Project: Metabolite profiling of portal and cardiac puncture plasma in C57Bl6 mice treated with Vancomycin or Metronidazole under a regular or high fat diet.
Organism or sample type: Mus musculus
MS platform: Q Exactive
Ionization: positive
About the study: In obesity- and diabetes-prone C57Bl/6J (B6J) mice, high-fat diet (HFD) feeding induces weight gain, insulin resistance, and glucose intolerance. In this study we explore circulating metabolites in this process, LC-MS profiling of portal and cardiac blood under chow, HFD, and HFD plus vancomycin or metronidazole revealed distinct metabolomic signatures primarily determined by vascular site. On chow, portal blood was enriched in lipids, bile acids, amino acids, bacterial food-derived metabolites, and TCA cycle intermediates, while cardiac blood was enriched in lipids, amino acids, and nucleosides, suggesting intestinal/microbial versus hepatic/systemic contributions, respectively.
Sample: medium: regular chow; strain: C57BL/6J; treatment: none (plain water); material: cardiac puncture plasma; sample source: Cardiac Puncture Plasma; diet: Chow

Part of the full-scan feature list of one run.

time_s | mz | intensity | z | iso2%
353 | 244.077 | 8.5e5 | 1 | -
353 | 186.221 | 7.7e5 | 1 | -
353 | 203.051 | 5.2e5 | 1 | -
353 | 318.276 | 4.9e5 | 1 | -
353 | 242.282 | 3.9e5 | - | -
353 | 300.287 | 2.8e5 | 1 | -
353 | 321.113 | 2.0e5 | - | -
353 | 328.318 | 2.7e5 | 1 | -
354 | 200.236 | 1.9e6 | 1 | -
354 | 277.087 | 3.5e5 | 1 | -
354 | 169.075 | 2.7e5 | 1 | -
354 | 87.055 | 2.3e5 | - | -
354 | 430.386 | 4.2e5 | 1 | -
354 | 314.339 | 2.4e5 | 1 | -
355 | 146.979 | 1.0e6 | - | -
355 | 348.323 | 8.8e5 | 1 | 4
355 | 102.127 | 5.0e5 | - | -
356 | 226.142 | 9.6e5 | 1 | -
356 | 246.093 | 2.3e5 | - | -
356 | 570.115 | 2.1e6 | 1 | 13
356 | 323.194 | 7.2e5 | 1 | -
356 | 354.334 | 1.9e5 | 1 | -
356 | 158.026 | 9.8e5 | - | -
356 | 284.329 | 7.7e5 | 1 | -
357 | 230.246 | 1.1e6 | 1 | -
357 | 216.031 | 9.1e5 | 1 | -
357 | 615.450 | 3.0e5 | 2 | -
357 | 342.137 | 1.9e5 | 1 | -
357 | 231.169 | 1.8e6 | 1 | -
357 | 331.037 | 4.4e5 | 1 | 8
357 | 459.200 | 2.2e5 | 1 | -
357 | 433.077 | 1.9e5 | 1 | -
358 | 402.355 | 3.6e5 | 1 | -
358 | 369.136 | 3.0e5 | 1 | -
358 | 87.055 | 2.8e5 | - | -
358 | 278.246 | 2.4e5 | 1 | -
359 | 172.205 | 3.6e5 | 1 | -
359 | 474.253 | 1.9e5 | 1 | -
359 | 320.256 | 1.8e5 | 1 | -
359 | 339.204 | 5.8e5 | 1 | -
359 | 156.031 | 5.5e5 | - | -
359 | 314.303 | 3.7e5 | 1 | -
359 | 460.237 | 3.3e5 | 1 | -
359 | 150.054 | 2.5e5 | - | -
360 | 113.053 | 2.4e5 | - | -
360 | 320.292 | 2.7e5 | 1 | -
360 | 218.047 | 1.3e6 | 1 | 4
360 | 509.157 | 8.3e5 | 1 | -
360 | 124.086 | 4.2e5 | 1 | -
361 | 630.164 | 3.7e5 | 1 | -
361 | 282.046 | 3.1e5 | - | -
362 | 124.086 | 3.6e5 | - | -
362 | 171.148 | 5.1e5 | - | -
362 | 182.189 | 3.0e5 | - | -
362 | 355.120 | 2.5e5 | - | -
362 | 465.811 | 8.9e5 | 1 | 97
362 | 186.220 | 6.5e5 | 1 | -
362 | 463.812 | 3.5e5 | - | -
363 | 469.807 | 3.2e5 | - | -
363 | 353.219 | 1.7e6 | 1 | -
363 | 202.215 | 7.9e5 | 1 | -
363 | 342.136 | 4.5e5 | - | -
363 | 139.020 | 3.0e5 | - | -
363 | 195.148 | 3.0e5 | - | -
363 | 96.769 | 2.9e5 | - | -
363 | 137.045 | 2.5e5 | - | -
363 | 391.071 | 2.3e5 | - | -
363 | 132.076 | 2.1e5 | - | -
363 | 208.117 | 1.8e5 | - | -
363 | 409.063 | 1.3e6 | - | -
363 | 773.153 | 8.3e5 | 1 | 18
363 | 425.037 | 5.2e5 | - | -
363 | 162.075 | 3.6e5 | - | -
363 | 364.118 | 2.4e5 | - | -
363 | 467.021 | 1.9e5 | - | -
363 | 306.240 | 2.3e5 | - | -
363 | 319.220 | 2.1e5 | - | -
364 | 410.067 | 2.7e5 | - | -
364 | 81.016 | 1.2e6 | - | -
365 | 302.212 | 7.2e5 | 1 | 5
365 | 135.101 | 2.3e5 | - | -
365 | 637.462 | 2.5e5 | 2 | -
365 | 295.285 | 2.3e5 | - | -
365 | 228.267 | 2.2e6 | 1 | -
365 | 250.078 | 1.9e6 | 1 | -
365 | 140.070 | 2.5e5 | - | -
366 | 163.132 | 6.9e5 | - | -
366 | 202.052 | 4.7e5 | - | -
367 | 300.197 | 8.2e5 | 1 | 7
367 | 231.114 | 7.6e5 | - | -
367 | 131.162 | 1.7e6 | - | -
367 | 432.277 | 1.1e6 | 1 | 5
367 | 430.226 | 8.1e5 | 1 | 4
367 | 228.096 | 1.6e6 | 1 | -
367 | 81.016 | 1.2e6 | - | -
367 | 628.323 | 3.6e5 | 1 | 9
368 | 477.167 | 3.9e5 | 1 | -
368 | 274.089 | 3.0e5 | 1 | -
368 | 300.287 | 4.4e5 | 1 | -
368 | 175.125 | 1.8e5 | - | -
368 | 173.106 | 1.1e6 | 1 | -
368 | 516.298 | 9.0e5 | - | -
368 | 201.112 | 4.7e5 | 1 | -
369 | 86.059 | 5.2e5 | - | -
369 | 124.086 | 4.8e5 | 1 | -
369 | 245.088 | 3.8e5 | - | -
369 | 206.080 | 2.8e5 | - | -
369 | 136.075 | 2.3e5 | - | -
369 | 75.099 | 2.0e5 | - | -
369 | 292.225 | 2.8e5 | 1 | -
369 | 338.084 | 2.1e5 | - | -
369 | 144.981 | 2.3e6 | - | -
369 | 146.979 | 1.4e6 | 1 | -
369 | 173.077 | 3.2e5 | - | -
369 | 344.070 | 2.7e5 | - | -
369 | 517.301 | 2.2e5 | 1 | -
370 | 102.127 | 6.8e5 | - | -
370 | 101.070 | 5.0e5 | - | -
370 | 126.021 | 4.7e5 | - | -
370 | 203.051 | 3.9e5 | - | -
370 | 280.073 | 6.1e5 | - | -
370 | 124.075 | 3.7e5 | - | -
370 | 199.062 | 2.5e5 | - | -
370 | 221.044 | 2.3e5 | - | -
370 | 263.070 | 2.0e5 | - | -
370 | 195.115 | 1.9e5 | - | -
370 | 152.053 | 1.8e5 | - | -
371 | 86.059 | 9.5e5 | - | -
371 | 132.047 | 2.4e5 | - | -
371 | 104.061 | 1.4e6 | - | -
371 | 274.181 | 2.7e5 | 1 | -
371 | 277.087 | 1.0e6 | - | -
371 | 353.096 | 2.4e5 | - | -
371 | 255.078 | 5.1e5 | - | -
371 | 83.060 | 4.4e5 | - | -
371 | 204.088 | 4.4e5 | - | -
371 | 78.045 | 3.0e5 | - | -
372 | 232.062 | 1.4e6 | - | -
372 | 365.102 | 1.2e6 | - | -
372 | 253.116 | 9.0e5 | - | -
372 | 343.120 | 8.9e5 | - | -
372 | 189.122 | 6.8e5 | - | -
372 | 354.135 | 5.9e5 | - | -
372 | 105.063 | 4.2e5 | - | -
372 | 79.023 | 1.8e5 | - | -
372 | 369.381 | 8.8e5 | - | -
373 | 216.084 | 8.8e5 | - | -
373 | 91.053 | 4.8e5 | - | -
373 | 544.240 | 1.3e6 | - | -
373 | 123.059 | 1.6e6 | - | -
373 | 78.045 | 1.3e6 | - | -
374 | 227.058 | 2.3e6 | - | -
374 | 118.064 | 2.3e6 | - | -
374 | 208.042 | 1.1e6 | - | -
374 | 78.045 | 2.0e6 | - | -
374 | 144.080 | 2.0e6 | - | -
374 | 639.975 | 1.6e6 | - | -
374 | 77.037 | 1.2e6 | - | -
375 | 159.991 | 1.8e6 | - | -
375 | 91.053 | 8.0e5 | - | -
375 | 167.010 | 7.0e5 | - | -
375 | 102.045 | 6.0e5 | - | -
375 | 408.277 | 7.2e5 | - | -
375 | 105.064 | 1.9e6 | - | -
375 | 783.051 | 7.4e5 | - | -
375 | 78.045 | 1.4e6 | - | -
376 | 454.075 | 2.3e6 | - | -
376 | 213.059 | 1.2e6 | - | -
376 | 204.089 | 1.1e6 | - | -
376 | 332.060 | 1.0e6 | - | -
377 | 127.021 | 1.9e6 | - | -
377 | 580.091 | 8.5e5 | - | -
377 | 376.048 | 2.4e6 | - | -
377 | 398.030 | 1.6e6 | - | -
377 | 265.080 | 5.9e5 | - | -
377 | 378.044 | 5.0e5 | - | -
377 | 211.062 | 2.2e6 | - | -
377 | 108.011 | 2.1e6 | - | -
377 | 626.075 | 1.9e6 | 1 | 33
377 | 523.044 | 1.2e6 | - | -
377 | 127.018 | 8.8e5 | - | -
377 | 143.048 | 6.2e5 | - | -
377 | 751.087 | 3.9e5 | - | -
378 | 221.090 | 2.7e6 | 1 | -
378 | 167.047 | 2.5e6 | - | -
378 | 194.036 | 1.2e6 | - | -
378 | 333.124 | 7.5e5 | - | -
378 | 162.075 | 3.4e5 | - | -
378 | 278.209 | 3.3e5 | - | -
378 | 271.272 | 2.7e5 | - | -
378 | 273.016 | 6.2e5 | - | -
378 | 219.075 | 6.1e5 | - | -
378 | 112.050 | 5.2e5 | - | -
378 | 196.033 | 4.5e5 | - | -
378 | 83.060 | 4.1e5 | - | -
378 | 309.178 | 3.7e5 | - | -
378 | 80.020 | 2.7e5 | - | -
378 | 327.144 | 2.6e5 | - | -
378 | 232.168 | 2.5e5 | - | -
378 | 319.109 | 4.3e5 | - | -
378 | 149.999 | 3.5e5 | - | -
379 | 126.028 | 4.3e5 | - | -
379 | 123.091 | 2.6e5 | - | -
379 | 171.185 | 2.2e5 | - | -
379 | 126.029 | 2.1e5 | - | -
379 | 400.026 | 1.8e5 | - | -
379 | 548.332 | 1.9e5 | - | -
379 | 195.122 | 1.1e6 | - | -
379 | 130.060 | 1.9e5 | - | -
379 | 189.029 | 1.8e5 | - | -
379 | 286.272 | 7.4e5 | 1 | -
379 | 503.293 | 6.5e5 | - | -
379 | 239.147 | 4.6e5 | - | -
379 | 300.199 | 2.4e5 | - | -
379 | 467.294 | 2.4e5 | - | -
379 | 87.055 | 2.2e5 | - | -
379 | 240.179 | 2.1e5 | - | -
379 | 341.081 | 2.0e5 | - | -
379 | 464.310 | 1.8e5 | - | -
380 | 163.132 | 7.5e5 | - | -
380 | 146.153 | 2.1e5 | - | -
380 | 169.985 | 7.8e5 | - | -
380 | 257.093 | 4.6e5 | - | -
380 | 451.087 | 3.5e5 | 1 | -
380 | 143.153 | 1.8e5 | - | -
380 | 146.979 | 5.9e5 | - | -
380 | 140.999 | 2.9e5 | - | -
380 | 199.041 | 2.1e5 | - | -
380 | 151.096 | 6.0e5 | - | -
380 | 256.174 | 1.9e5 | - | -
381 | 173.164 | 5.2e5 | 1 | -
381 | 141.065 | 4.3e5 | - | -
381 | 457.310 | 3.7e5 | 1 | -
381 | 349.047 | 1.8e5 | - | -
381 | 327.065 | 1.8e6 | 1 | -
381 | 438.294 | 4.0e5 | 1 | -
381 | 132.101 | 3.5e5 | - | -
381 | 139.122 | 2.1e5 | - | -
381 | 605.919 | 1.9e5 | 2 | -
381 | 510.352 | 1.9e5 | - | -
381 | 126.054 | 1.8e5 | - | -
381 | 476.303 | 1.0e6 | 1 | 4
381 | 204.040 | 8.3e5 | - | -
381 | 220.107 | 2.2e5 | - | -
381 | 142.158 | 2.1e5 | - | -
381 | 423.268 | 8.8e5 | 1 | -
381 | 143.081 | 2.4e5 | - | -
381 | 275.169 | 1.8e5 | - | -
382 | 158.026 | 8.4e5 | 1 | -
382 | 183.067 | 4.1e5 | - | -
382 | 349.119 | 2.8e5 | 1 | -
382 | 324.087 | 3.0e5 | - | -
382 | 255.078 | 2.8e5 | - | -
382 | 123.091 | 1.9e5 | - | -
382 | 548.271 | 3.9e5 | 1 | -
382 | 508.337 | 1.9e5 | - | -
383 | 207.111 | 4.5e5 | - | -
383 | 455.331 | 1.8e5 | - | -
383 | 173.070 | 1.8e5 | - | -
383 | 560.323 | 1.1e6 | - | -
383 | 226.052 | 2.7e6 | - | -
383 | 221.090 | 1.7e6 | 1 | -
383 | 175.086 | 1.5e6 | 1 | -
383 | 191.080 | 7.6e5 | - | -
383 | 606.136 | 5.9e5 | 1 | 7
384 | 281.111 | 2.5e6 | 1 | -
384 | 524.272 | 2.5e5 | - | -
384 | 504.304 | 6.9e5 | 1 | -
384 | 126.065 | 2.5e5 | - | -
384 | 604.141 | 2.7e6 | 1 | -
384 | 121.064 | 1.0e6 | - | -
384 | 227.055 | 3.2e5 | - | -
384 | 103.053 | 2.5e5 | - | -
384 | 167.015 | 2.3e5 | - | -
384 | 138.090 | 5.9e5 | - | -
384 | 565.279 | 3.9e5 | 1 | -
384 | 561.327 | 3.3e5 | 1 | -
384 | 615.131 | 2.2e5 | 2 | -
385 | 425.078 | 1.9e6 | 1 | 9
385 | 626.122 | 5.7e5 | 1 | 10
385 | 514.610 | 2.3e5 | 1 | -
385 | 216.111 | 2.2e5 | - | -
385 | 246.015 | 9.8e5 | 1 | -
385 | 193.096 | 5.7e5 | - | -
385 | 316.209 | 3.2e5 | - | -
385 | 128.070 | 2.1e5 | - | -
385 | 447.060 | 2.0e5 | - | -
385 | 217.103 | 2.8e5 | - | -
385 | 128.081 | 2.1e5 | - | -
385 | 244.225 | 4.2e5 | 1 | -
386 | 308.192 | 2.6e5 | - | -
386 | 468.305 | 2.6e5 | - | -
386 | 135.101 | 2.1e5 | - | -
386 | 258.190 | 1.9e5 | - | -
386 | 100.075 | 2.1e5 | - | -
386 | 205.096 | 8.6e5 | - | -
386 | 272.231 | 3.2e5 | - | -
386 | 189.101 | 1.8e5 | - | -
387 | 500.273 | 8.1e5 | 1 | -
387 | 264.050 | 6.8e5 | 1 | 14
387 | 122.096 | 3.9e5 | - | -
387 | 277.174 | 2.8e5 | - | -
387 | 104.061 | 2.7e5 | - | -
387 | 391.281 | 2.5e5 | - | -
387 | 315.135 | 8.2e5 | 1 | -
387 | 184.063 | 3.1e5 | - | -
387 | 285.288 | 2.4e5 | - | -
388 | 385.376 | 4.8e5 | 1 | -
388 | 116.106 | 2.4e5 | - | -
388 | 104.061 | 2.0e5 | - | -
388 | 443.294 | 1.5e6 | - | -
388 | 476.271 | 9.1e5 | 1 | -
388 | 762.459 | 5.5e5 | 1 | -
388 | 441.279 | 4.0e5 | 1 | -
389 | 120.080 | 1.6e6 | 1 | -
389 | 639.330 | 7.3e5 | - | -
389 | 617.349 | 7.0e5 | 1 | -
389 | 444.298 | 4.0e5 | - | -
389 | 77.293 | 3.3e5 | - | -
389 | 468.342 | 2.0e5 | - | -
389 | 409.288 | 2.0e6 | 1 | -
389 | 661.312 | 3.0e5 | 1 | -
390 | 640.334 | 3.0e5 | - | -
390 | 353.142 | 9.2e5 | 1 | -
390 | 452.273 | 2.0e5 | - | -
390 | 264.193 | 3.9e5 | - | -
390 | 373.123 | 2.7e5 | - | -
390 | 90.275 | 2.1e5 | - | -
390 | 156.137 | 4.3e5 | - | -
390 | 366.099 | 2.0e5 | - | -
391 | 171.148 | 2.1e6 | 1 | -
391 | 204.057 | 2.5e5 | - | -
391 | 449.281 | 2.0e6 | 1 | 4
391 | 100.111 | 7.8e5 | 1 | -
391 | 124.086 | 5.5e5 | - | -
391 | 291.088 | 3.3e5 | - | -
391 | 218.047 | 2.0e5 | - | -
391 | 102.127 | 1.2e6 | - | -
391 | 272.206 | 9.2e5 | 1 | -
391 | 214.154 | 7.1e5 | 2 | -
391 | 198.184 | 5.1e5 | - | -
391 | 128.106 | 5.0e5 | - | -
391 | 156.101 | 5.0e5 | - | -
391 | 146.153 | 4.9e5 | - | -
391 | 106.823 | 3.6e5 | - | -
391 | 365.113 | 1.8e5 | - | -
392 | 101.070 | 7.7e5 | - | -
392 | 173.077 | 3.7e5 | - | -
392 | 87.055 | 2.3e5 | - | -
392 | 204.040 | 2.3e5 | - | -
392 | 102.127 | 1.3e6 | 1 | -
392 | 90.976 | 4.9e5 | - | -
392 | 143.153 | 1.9e5 | - | -
393 | 399.305 | 9.5e5 | 1 | -
393 | 394.182 | 8.0e5 | 1 | -
394 | 200.073 | 5.8e5 | 1 | -
394 | 357.345 | 2.1e5 | - | -
394 | 201.068 | 5.3e5 | - | -
394 | 291.043 | 3.3e5 | - | -
394 | 396.179 | 2.6e5 | - | -
394 | 249.105 | 2.4e6 | - | -
394 | 289.044 | 8.6e5 | - | -
394 | 160.132 | 3.5e5 | - | -
394 | 158.153 | 2.9e5 | - | -
394 | 173.070 | 1.8e6 | - | -
394 | 489.222 | 1.6e6 | 1 | 4
394 | 115.062 | 1.2e6 | 1 | -
394 | 86.071 | 7.2e5 | - | -
395 | 790.565 | 2.6e6 | 1 | -
395 | 376.163 | 1.1e6 | 1 | 2
395 | 467.240 | 7.3e5 | 1 | -
395 | 248.101 | 2.0e5 | - | -
395 | 228.121 | 1.8e5 | - | -
395 | 790.602 | 1.1e6 | 1 | 10
395 | 250.109 | 2.0e5 | - | -
395 | 520.330 | 7.8e5 | 1 | -
395 | 286.127 | 1.8e5 | - | -
396 | 766.602 | 2.2e5 | 1 | -
396 | 350.180 | 2.2e5 | - | -
396 | 766.567 | 1.6e6 | 1 | -
396 | 280.073 | 5.5e5 | 1 | -
396 | 604.350 | 7.3e5 | 1 | 8
396 | 764.551 | 3.3e5 | 1 | -
396 | 415.300 | 5.2e5 | 1 | -
396 | 340.282 | 2.7e5 | 2 | -
396 | 259.103 | 2.1e5 | - | -
397 | 89.616 | 3.5e5 | - | -
397 | 86.948 | 2.5e5 | - | -
397 | 427.386 | 4.0e5 | 1 | -
397 | 795.600 | 1.1e6 | - | -
398 | 86.949 | 1.0e6 | - | -
398 | 87.060 | 5.6e5 | - | -
398 | 89.615 | 2.6e5 | - | -
398 | 794.597 | 2.3e6 | - | -
398 | 792.581 | 2.2e6 | 1 | -
398 | 796.575 | 1.8e6 | 1 | -
398 | 794.559 | 5.9e5 | 1 | -
399 | 146.091 | 1.4e6 | 1 | -
399 | 796.611 | 8.0e5 | 1 | -
399 | 272.256 | 2.7e5 | - | -
